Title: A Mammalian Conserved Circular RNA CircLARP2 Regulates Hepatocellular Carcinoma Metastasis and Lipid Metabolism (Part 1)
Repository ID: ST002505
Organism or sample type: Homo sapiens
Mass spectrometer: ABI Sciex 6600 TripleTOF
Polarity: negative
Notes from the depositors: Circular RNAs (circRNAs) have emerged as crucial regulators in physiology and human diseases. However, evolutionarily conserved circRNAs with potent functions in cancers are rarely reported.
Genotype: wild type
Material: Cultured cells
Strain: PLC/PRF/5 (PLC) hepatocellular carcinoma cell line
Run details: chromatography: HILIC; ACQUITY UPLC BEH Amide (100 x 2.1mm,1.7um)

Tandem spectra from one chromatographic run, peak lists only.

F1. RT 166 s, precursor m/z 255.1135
- 41.997/11
- 43.003/21
- 85.009/11
- 129.037/100
- 137.065/11
- 147.042/32
- 147.048/21
- 149.035/21
- 198.951/21
- 198.963/32
- 200.948/11
- 233.080/11
- 251.088/32

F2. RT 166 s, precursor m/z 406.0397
- 57.035/50
- 134.048/100
- 271.100/100
- 332.112/50
- 369.964/50
- 370.948/50

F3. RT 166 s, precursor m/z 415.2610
- 41.997/25
- 74.023/25
- 75.009/25
- 85.038/25
- 99.995/25
- 113.077/100
- 130.084/50
- 134.045/50
- 135.049/25
- 141.065/25
- 155.043/25
- 199.179/25
- 225.228/25
- 239.234/50
- 271.096/25
- 280.267/75
- 319.266/25
- 337.281/100
- 369.280/50
- 381.276/50
- 406.140/25

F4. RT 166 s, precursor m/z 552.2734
- 45.000/16
- 59.015/3
- 78.962/5
- 107.087/5
- 140.009/13
- 177.166/3
- 196.036/6
- 229.188/5
- 242.040/21
- 281.251/14
- 283.241/61
- 284.237/3
- 326.210/5
- 327.229/100
- 328.231/3
- 509.279/3
- 552.267/13

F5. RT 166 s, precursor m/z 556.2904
- 44.997/16
- 135.113/8
- 140.011/24
- 177.165/8
- 196.038/16
- 229.188/8
- 242.040/16
- 249.176/8
- 253.214/70
- 266.801/8
- 281.249/40
- 283.241/85
- 327.236/100
- 328.226/8
- 329.248/8
- 331.247/32
- 393.954/8
- 478.284/8
- 494.150/8
- 498.276/8
- 506.274/24
- 506.293/24
- 506.325/32
- 538.071/8
- 552.264/24
- 556.293/16

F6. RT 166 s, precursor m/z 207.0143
- 42.998/100
- 120.972/25
- 136.049/50
- 144.990/25
- 148.857/25
- 160.988/25

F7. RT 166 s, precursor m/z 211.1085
- 92.921/20
- 94.925/40
- 120.975/20
- 121.029/20
- 122.027/20
- 130.086/100
- 134.030/20
- 136.054/20

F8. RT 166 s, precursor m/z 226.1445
- 42.000/100
- 42.998/76
- 58.025/11
- 59.014/11
- 76.968/11
- 89.038/11
- 92.930/21
- 94.992/11
- 95.975/11
- 96.973/11
- 99.005/32
- 99.022/11
- 117.030/11
- 119.979/11
- 120.975/21
- 121.972/11
- 129.037/21
- 145.985/21
- 147.031/21
- 150.035/21
- 161.983/11
- 164.008/43
- 165.001/21
- 165.018/21
- 190.033/21
- 208.012/21
- 208.028/21

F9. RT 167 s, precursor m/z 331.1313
- 41.996/10
- 61.985/20
- 74.022/40
- 79.955/10
- 94.928/20
- 111.060/20
- 113.068/10
- 134.050/100
- 137.105/10
- 152.107/30
- 162.083/10
- 163.058/10
- 166.037/10
- 175.052/20
- 214.912/10
- 221.126/20
- 251.121/10
- 254.100/10
- 258.918/97
- 259.921/40
- 259.932/10
- 297.142/20

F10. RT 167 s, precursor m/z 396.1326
- 134.047/100
- 135.049/2
- 157.032/11
- 171.102/2
- 261.075/33
- 311.166/3
- 396.130/2

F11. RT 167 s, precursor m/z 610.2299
- 44.996/4
- 94.925/4
- 134.044/4
- 140.009/4
- 173.076/4
- 196.032/9
- 196.044/4
- 242.044/9
- 259.235/9
- 270.788/9
- 283.243/9
- 303.233/100
- 304.220/4
- 305.349/4
- 326.218/4
- 327.226/17
- 497.166/4
- 506.236/4
- 528.253/4
- 552.247/22
- 552.267/40
- 553.255/4
- 610.232/22

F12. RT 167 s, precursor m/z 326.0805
- 59.011/5
- 92.930/3
- 94.924/3
- 107.032/3
- 134.044/100
- 266.083/3

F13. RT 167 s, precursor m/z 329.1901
- 42.002/10
- 42.998/31
- 61.992/100
- 74.022/21
- 99.008/10
- 109.037/10
- 134.031/10
- 134.047/52
- 136.930/10
- 154.944/21
- 163.008/41
- 164.991/21
- 208.954/10
- 215.112/10
- 224.951/21
- 237.068/10
- 255.071/10
- 257.918/31
- 257.936/21
- 310.980/21

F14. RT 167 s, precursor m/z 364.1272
- 71.012/25
- 96.962/25
- 129.035/25
- 134.044/50
- 147.043/50
- 154.935/25
- 176.068/25
- 180.077/25
- 202.063/25
- 228.069/25
- 229.052/100
- 231.060/25
- 260.084/25
- 282.083/25
- 309.982/25
- 328.106/25
- 332.109/25

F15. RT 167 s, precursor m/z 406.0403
- 134.044/100
- 181.089/33
- 229.052/67
- 232.913/33
- 257.920/33
- 258.921/33
- 271.091/33
- 364.144/67
- 369.975/67

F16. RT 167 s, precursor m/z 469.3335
- 74.020/33
- 134.050/67
- 163.006/33
- 208.134/67
- 255.235/67
- 321.056/33
- 342.228/33
- 451.257/33
- 469.338/100

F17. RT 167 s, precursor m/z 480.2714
- 44.997/9
- 74.022/3
- 78.953/3
- 94.923/3
- 101.022/3
- 116.928/3
- 130.086/6
- 134.047/3
- 140.016/6
- 143.063/3
- 153.003/6
- 168.042/6
- 196.034/3
- 224.076/6
- 227.195/53
- 228.200/3
- 242.046/3
- 242.079/6
- 253.207/6
- 255.228/100
- 256.233/6
- 270.079/6
- 283.265/25
- 283.281/6
- 284.254/3
- 284.271/3
- 344.095/9
- 345.094/16
- 346.099/3
- 351.155/3
- 393.196/3
- 422.126/3
- 469.307/3

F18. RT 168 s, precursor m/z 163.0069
- 60.974/25
- 66.000/25
- 76.973/50
- 93.039/25
- 119.034/25
- 163.009/100

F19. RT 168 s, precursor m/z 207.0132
- 43.001/100
- 116.048/40
- 120.977/20
- 128.047/40
- 130.063/40
- 136.049/40
- 142.070/40
- 144.994/40
- 158.058/40
- 160.992/20
- 204.065/20

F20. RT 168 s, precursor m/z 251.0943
- 42.999/14
- 59.014/3
- 61.012/3
- 71.010/2
- 73.029/2
- 85.012/3
- 85.032/2
- 89.022/4
- 89.033/2
- 94.986/2
- 99.026/4
- 101.021/2
- 115.020/5
- 129.035/100
- 131.057/6
- 147.047/68
- 160.990/3
- 163.006/5
- 233.027/2
- 233.083/3
- 251.092/14

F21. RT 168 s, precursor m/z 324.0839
- 92.929/50
- 113.023/50
- 116.923/100
- 176.035/50
- 189.056/100
- 236.072/100
- 237.224/50
- 247.067/100
- 307.085/50

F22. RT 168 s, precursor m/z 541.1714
- 134.045/100
- 135.049/6
- 253.049/3
- 270.077/3
- 271.059/38
- 272.064/3
- 406.111/34
- 407.120/3
- 541.179/42

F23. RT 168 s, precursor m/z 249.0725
- 42.999/100
- 71.015/33
- 85.010/33
- 122.033/33
- 129.037/100
- 129.045/33
- 130.089/67
- 145.028/33
- 147.055/67
- 189.058/67

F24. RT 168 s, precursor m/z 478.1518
- 44.995/10
- 92.926/10
- 98.064/10
- 140.016/20
- 148.047/10
- 187.087/10
- 196.038/20
- 210.052/10
- 224.063/10
- 253.212/95
- 281.249/100
- 282.246/10
- 283.262/10
- 315.164/10
- 343.071/20
- 343.100/66
- 344.087/40
- 442.154/10
- 478.158/20

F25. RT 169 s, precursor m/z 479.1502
- 134.047/8
- 196.038/3
- 253.221/14
- 254.214/7
- 255.239/7
- 281.241/7
- 281.258/7
- 282.251/7
- 283.267/17
- 283.274/12
- 343.092/5
- 344.095/100
- 345.099/3
- 443.130/3
- 449.143/3
- 479.151/20

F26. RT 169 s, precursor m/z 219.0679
- 115.024/100
- 128.049/50
- 129.040/100
- 132.048/100
- 132.063/100
- 144.039/50
- 217.029/50

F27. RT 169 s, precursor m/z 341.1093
- 115.027/50
- 130.084/100
- 131.062/50
- 219.174/50
- 303.123/50

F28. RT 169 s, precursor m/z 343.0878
- 42.001/50
- 59.015/50
- 80.966/50
- 92.928/50
- 98.025/100
- 130.086/50
- 134.061/50
- 142.927/50
- 189.101/50
- 229.131/100
- 281.251/50
- 283.267/50
- 309.139/50

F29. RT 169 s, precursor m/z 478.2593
- 44.997/7
- 78.960/13
- 134.043/7
- 140.006/7
- 154.879/7
- 195.003/7
- 196.036/13
- 210.068/13
- 230.057/7
- 236.024/7
- 253.216/100
- 254.214/7
- 281.237/20
- 281.246/33
- 282.232/7
- 283.246/7
- 283.272/13
- 299.258/7
- 315.164/7
- 343.094/76
- 344.087/75
- 442.287/7

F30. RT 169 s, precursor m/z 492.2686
- 72.996/49
- 131.043/16
- 134.050/33
- 135.043/16
- 142.058/16
- 163.040/16
- 196.036/16
- 224.069/16
- 242.040/16
- 253.214/81
- 267.237/100
- 281.251/81
- 283.253/16
- 311.057/16
- 312.064/16
- 318.049/16
- 338.979/33
- 343.107/16
- 344.087/81
- 344.102/49
- 394.199/16
- 419.112/33
- 449.125/33
- 456.012/16
- 457.024/16
- 474.013/16
- 474.080/16
- 474.916/16
- 475.072/16
- 478.305/16
- 478.336/16

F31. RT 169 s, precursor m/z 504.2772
- 44.995/4
- 44.999/4
- 134.050/7
- 140.009/11
- 164.070/4
- 196.030/4
- 196.048/4
- 242.042/4
- 267.237/11
- 279.233/100
- 280.234/4
- 307.247/4
- 307.259/7
- 343.100/4
- 344.084/4
- 344.100/4
- 377.234/4
- 419.115/4
- 432.087/4
- 474.242/4
- 492.331/11
- 492.374/4

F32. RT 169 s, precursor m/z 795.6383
- 78.954/1
- 92.926/29
- 94.927/2
- 140.007/1
- 168.040/2
- 242.033/1
- 279.235/3
- 281.244/2
- 450.105/1
- 481.306/1
- 685.541/1
- 687.536/1
- 743.177/1
- 743.530/2
- 743.587/2
- 743.603/2
- 744.557/3
- 745.508/5
- 745.554/12
- 746.560/1
- 759.446/1
- 791.254/1
- 793.120/2
- 793.140/1
- 795.635/100

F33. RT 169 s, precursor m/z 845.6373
- 745.554/2
- 771.583/2
- 793.607/2
- 793.639/3
- 795.635/100
- 796.642/9

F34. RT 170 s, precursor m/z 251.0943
- 42.998/20
- 59.012/4
- 61.010/7
- 71.014/6
- 85.012/4
- 85.028/4
- 89.026/6
- 99.021/4
- 101.025/4
- 121.057/4
- 129.037/100
- 131.049/16
- 147.050/83
- 233.082/7
- 251.092/17

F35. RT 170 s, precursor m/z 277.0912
- 42.998/7
- 85.006/15
- 99.031/7
- 129.038/30
- 131.052/7
- 147.047/54
- 173.042/100
- 196.901/7
- 214.912/7
- 240.911/15
- 251.101/22
- 258.923/22
- 259.081/7

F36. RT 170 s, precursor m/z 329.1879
- 42.000/22
- 42.997/43
- 61.985/32
- 74.028/22
- 91.056/11
- 136.933/11
- 147.041/11
- 154.947/100
- 163.000/11
- 173.035/11
- 176.074/11
- 198.945/11
- 208.959/11
- 257.931/32
- 259.106/11
- 266.970/11
- 271.068/11
- 277.081/11
- 292.986/11
- 310.980/54

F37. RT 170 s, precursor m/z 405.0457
- 96.010/50
- 127.024/50
- 134.040/50
- 158.055/50
- 180.068/50
- 204.065/50
- 230.065/50
- 256.115/50
- 283.033/100
- 311.153/50
- 334.102/100
- 369.272/50

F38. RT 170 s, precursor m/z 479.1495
- 78.962/2
- 125.094/2
- 132.045/2
- 134.050/4
- 140.004/2
- 157.025/2
- 187.100/4
- 195.005/2
- 196.036/2
- 196.048/2
- 253.218/7
- 254.217/9
- 255.230/9
- 281.246/2
- 282.248/9
- 283.269/11
- 302.087/2
- 314.090/2
- 343.089/2
- 344.100/100
- 348.162/2
- 372.088/2
- 376.219/2
- 479.147/11

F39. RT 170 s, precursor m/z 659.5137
- 78.955/2
- 140.966/2
- 168.038/2
- 230.059/2
- 254.219/4
- 255.230/2
- 282.244/2
- 283.245/2
- 283.260/4
- 283.274/2
- 344.094/11
- 479.147/4
- 623.206/2
- 659.506/100

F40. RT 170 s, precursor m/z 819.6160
- 92.926/6
- 94.922/6
- 116.925/3
- 659.513/12
- 659.542/6
- 745.527/3
- 745.554/9
- 767.186/3
- 767.568/3
- 767.591/9
- 769.609/78
- 770.549/6
- 770.580/3
- 770.619/3
- 770.650/3
- 797.546/3
- 797.582/3
- 797.649/100
- 798.654/9
- 798.693/3
- 819.609/9
